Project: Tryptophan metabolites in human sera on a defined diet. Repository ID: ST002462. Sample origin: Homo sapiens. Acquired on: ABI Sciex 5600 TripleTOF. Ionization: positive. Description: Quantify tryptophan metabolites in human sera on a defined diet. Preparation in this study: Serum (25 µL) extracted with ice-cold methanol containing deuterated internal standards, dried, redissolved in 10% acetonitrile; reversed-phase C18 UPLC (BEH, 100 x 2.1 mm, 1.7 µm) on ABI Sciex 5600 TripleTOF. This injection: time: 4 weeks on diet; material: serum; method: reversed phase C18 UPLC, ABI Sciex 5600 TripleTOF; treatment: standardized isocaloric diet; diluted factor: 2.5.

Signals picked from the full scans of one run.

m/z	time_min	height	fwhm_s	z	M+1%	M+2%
275.918	3.87	2.0e2	18	-	-	-
270.920	3.87	2.0e2	28	-	-	-
95.092	3.87	2.0e2	9	-	-	-
369.397	3.87	2.0e2	14	-	-	-
159.981	3.87	1.9e2	16	-	-	-
347.925	3.87	1.9e2	16	-	-	-
185.100	3.87	1.7e2	41	-	-	-
90.954	3.87	1.6e2	30	-	-	-
142.977	3.87	1.5e2	18	-	-	-
110.970	3.87	1.4e2	46	-	-	-
121.075	3.87	1.3e2	18	-	-	-
111.052	3.87	1.3e2	11	-	-	-
94.072	3.87	1.3e2	25	-	-	-
142.951	3.87	1.2e2	14	-	-	-
127.088	3.87	9.2e1	14	-	-	-
75.048	3.87	7.9e1	39	-	-	-
87.050	3.87	7.6e1	14	-	-	-
85.034	3.87	5.6e1	25	-	-	-
184.904	3.87	5.5e1	53	-	-	-
70.069	3.87	5.1e1	16	-	-	-
155.084	3.91	2.3e2	12	-	-	-
231.144	3.95	4.6e2	11	-	-	-
225.098	3.99	1.7e2	11	-	-	-
167.086	3.99	1.5e2	18	-	-	-
114.101	4.03	7.0e2	9	-	-	-
279.124	4.03	4.1e2	11	-	-	-
225.282	4.03	3.2e2	9	-	-	-
353.356	4.03	3.2e2	18	-	-	-
177.966	4.03	3.1e2	23	-	-	-
197.103	4.03	1.7e2	14	-	-	-
367.341	4.03	1.6e2	30	-	-	-
230.127	4.03	1.2e2	44	-	-	-
125.106	4.03	1.1e2	11	-	-	-
257.203	4.03	1.1e2	18	-	-	-
124.051	4.03	1.1e2	18	-	-	-
100.119	4.03	1.1e2	14	-	-	-
167.123	4.03	1.1e2	48	-	-	-
293.883	4.03	9.1e1	21	-	-	-
355.112	4.03	8.4e1	16	-	-	-
160.979	4.03	8.3e1	30	-	-	-
162.013	4.03	7.3e1	11	-	-	-
91.512	4.03	6.6e1	48	-	-	-
102.063	4.03	6.6e1	9	-	-	-
148.110	4.03	6.0e1	21	-	-	-
187.163	4.07	5.6e2	9	-	-	-
170.134	4.07	4.3e2	14	-	-	-
201.131	4.07	3.0e2	28	-	-	-
275.920	4.07	1.1e2	71	-	-	-
142.136	4.07	5.7e1	21	-	-	-
230.971	4.07	5.2e1	14	-	-	-
202.164	4.07	4.7e1	11	-	-	-
95.093	4.10	5.5e2	9	-	-	-
105.077	4.10	4.3e2	7	-	-	-
79.060	4.10	1.7e2	18	-	-	-
81.076	4.10	1.7e2	16	-	-	-
166.102	4.10	1.7e2	12	-	-	-
154.102	4.10	1.4e2	21	-	-	-
111.053	4.10	1.3e2	11	-	-	-
239.176	4.10	1.2e2	16	-	-	-
160.112	4.10	6.6e1	37	-	-	-
67.059	4.10	4.8e1	18	-	-	-
137.072	4.14	4.1e2	14	-	-	-
244.029	4.14	3.5e2	16	-	-	-
109.073	4.14	1.6e2	28	-	-	-
215.108	4.14	9.7e1	18	-	-	-
120.090	4.14	7.2e1	28	-	-	-
282.309	4.14	5.9e1	30	-	-	-
177.072	4.14	4.3e1	18	-	-	-
371.143	4.18	1.7e2	12	-	-	-
171.166	4.18	1.4e2	9	-	-	-
161.028	4.18	6.2e1	21	-	-	-
178.103	4.18	5.1e1	25	-	-	-
146.946	4.18	4.8e1	25	-	-	-
268.995	4.18	4.3e1	11	-	-	-
83.946	4.18	4.1e1	14	-	-	-
141.104	4.22	5.0e2	16	-	-	-
228.117	4.22	3.5e2	16	-	-	-
155.121	4.22	3.3e2	12	-	-	-
205.128	4.22	2.8e2	11	-	-	-
197.099	4.22	9.1e1	12	-	-	-
202.130	4.22	8.3e1	18	-	-	-
221.177	4.22	6.5e1	11	-	-	-
239.263	4.22	6.1e1	18	-	-	-
202.969	4.22	5.9e1	11	-	-	-
179.088	4.22	5.7e1	18	-	-	-
201.977	4.22	5.1e1	16	-	-	-
193.105	4.22	5.0e1	25	-	-	-
184.114	4.22	3.5e1	16	-	-	-
205.107	4.26	1.4e2	16	-	-	-
358.243	4.26	6.8e1	14	-	-	-
246.888	4.26	4.7e1	21	-	-	-
211.116	4.30	5.7e2	11	-	-	-
153.105	4.30	5.4e2	9	-	-	-
283.206	4.30	3.3e2	9	-	-	-
135.092	4.30	2.1e2	21	-	-	-
168.118	4.30	1.1e2	25	-	-	-
157.099	4.30	9.3e1	85	-	-	-
258.913	4.30	8.6e1	39	-	-	-
212.995	4.30	7.7e1	11	-	-	-
179.125	4.30	6.9e1	28	-	-	-
223.088	4.30	6.7e1	62	-	-	-
243.912	4.30	6.6e1	14	-	-	-
245.882	4.30	6.3e1	23	-	-	-
155.017	4.30	5.8e1	37	-	-	-
207.122	4.30	5.2e1	28	-	-	-
255.258	4.30	4.4e1	21	-	-	-
268.135	4.30	3.7e1	18	-	-	-
305.191	4.33	6.2e2	11	-	-	-
111.090	4.33	5.5e2	9	-	-	-
83.092	4.33	1.8e2	11	-	-	-
328.269	4.33	1.7e2	9	-	-	-
174.071	4.33	6.2e1	14	-	-	-
258.126	4.37	1.3e2	37	-	-	-
140.002	4.37	8.7e1	14	-	-	-
241.912	4.37	7.2e1	14	-	-	-
99.957	4.37	4.7e1	48	-	-	-
303.917	4.37	4.3e1	11	-	-	-
185.944	4.37	4.1e1	25	-	-	-
107.058	4.41	2.3e2	14	-	-	-
257.125	4.41	7.5e1	18	-	-	-
111.973	4.41	5.5e1	44	-	-	-
109.038	4.41	4.3e1	30	-	-	-
81.023	4.41	4.0e1	18	-	-	-
102.962	4.41	3.5e1	18	-	-	-
84.952	4.41	3.3e1	30	-	-	-
197.148	4.45	4.8e2	11	-	-	-
139.019	4.45	1.7e2	14	-	-	-
158.018	4.45	8.3e1	39	-	-	-
138.992	4.45	7.9e1	41	-	-	-
118.949	4.45	5.6e1	41	-	-	-
137.109	4.49	4.9e2	18	-	-	-
155.121	4.49	3.9e2	18	-	-	-
119.096	4.49	2.4e2	11	-	-	-
167.085	4.49	1.7e2	7	-	-	-
85.000	4.49	4.0e1	18	-	-	-
178.140	4.49	3.8e1	21	-	-	-
192.157	4.49	3.5e1	25	-	-	-
219.197	4.53	6.3e2	9	-	-	-
195.933	4.53	6.3e2	21	-	-	-
129.080	4.53	5.5e2	9	-	-	-
205.108	4.53	5.4e2	25	-	-	-
143.120	4.53	5.4e2	12	-	-	-
353.357	4.53	5.3e2	28	-	-	-
239.116	4.53	5.1e2	14	-	-	-
141.971	4.53	5.1e2	21	-	-	-
114.981	4.53	4.6e2	21	-	-	-
225.284	4.53	4.4e2	12	-	-	-
107.958	4.53	3.3e2	12	-	-	-
371.146	4.53	3.2e2	14	-	-	-
171.165	4.53	2.8e2	25	-	-	-
93.078	4.53	2.7e2	12	-	-	-
96.051	4.53	2.4e2	12	-	-	-
128.981	4.53	2.4e2	30	-	-	-
208.113	4.53	2.4e2	14	-	-	-
169.136	4.53	2.3e2	21	-	-	-
370.397	4.53	2.3e2	16	-	-	-
102.100	4.53	2.3e2	12	-	-	-
113.118	4.53	2.3e2	14	-	-	-
98.992	4.53	2.1e2	14	-	-	-
110.970	4.53	2.1e2	14	-	-	-
123.091	4.53	2.1e2	9	-	-	-
139.051	4.53	2.1e2	14	-	-	-
225.985	4.53	1.9e2	12	-	-	-
97.962	4.53	1.8e2	44	-	-	-
141.001	4.53	1.7e2	90	-	-	-
191.954	4.53	1.6e2	18	-	-	-
132.077	4.53	1.6e2	44	-	-	-
131.979	4.53	1.6e2	74	-	-	-
128.080	4.53	1.6e2	23	-	-	-
79.060	4.53	1.6e2	7	-	-	-
163.092	4.53	1.5e2	9	-	-	-
147.127	4.53	1.4e2	18	-	-	-
110.018	4.53	1.4e2	60	-	-	-
115.950	4.53	1.3e2	21	-	-	-
172.993	4.53	1.2e2	14	-	-	-
170.099	4.53	1.2e2	34	-	-	-
256.294	4.53	1.1e2	14	-	-	-
132.974	4.53	1.1e2	14	-	-	-
104.079	4.53	9.6e1	16	-	-	-
99.087	4.53	9.4e1	9	-	-	-
279.189	4.53	7.9e1	14	-	-	-
119.967	4.53	7.7e1	16	-	-	-
101.949	4.53	7.1e1	44	-	-	-
141.105	4.56	7.8e2	9	-	-	-
198.131	4.56	2.2e2	11	-	-	-
188.092	4.56	6.9e1	25	-	-	-
115.096	4.56	6.1e1	37	-	-	-
133.941	4.60	1.2e2	16	-	-	-
200.094	4.60	1.2e2	48	-	-	-
86.103	4.60	1.1e2	92	-	-	-
141.080	4.60	9.9e1	30	-	-	-
219.087	4.60	6.2e1	18	-	-	-
72.942	4.64	2.1e2	97	-	-	-
172.114	4.64	2.1e2	34	-	-	-
125.070	4.64	2.0e2	14	-	-	-
97.072	4.64	1.4e2	14	-	-	-
193.104	4.68	3.4e2	9	-	-	-
107.094	4.68	3.2e2	21	-	-	-
341.133	4.68	2.6e2	21	-	-	-
234.107	4.68	2.6e2	14	-	-	-
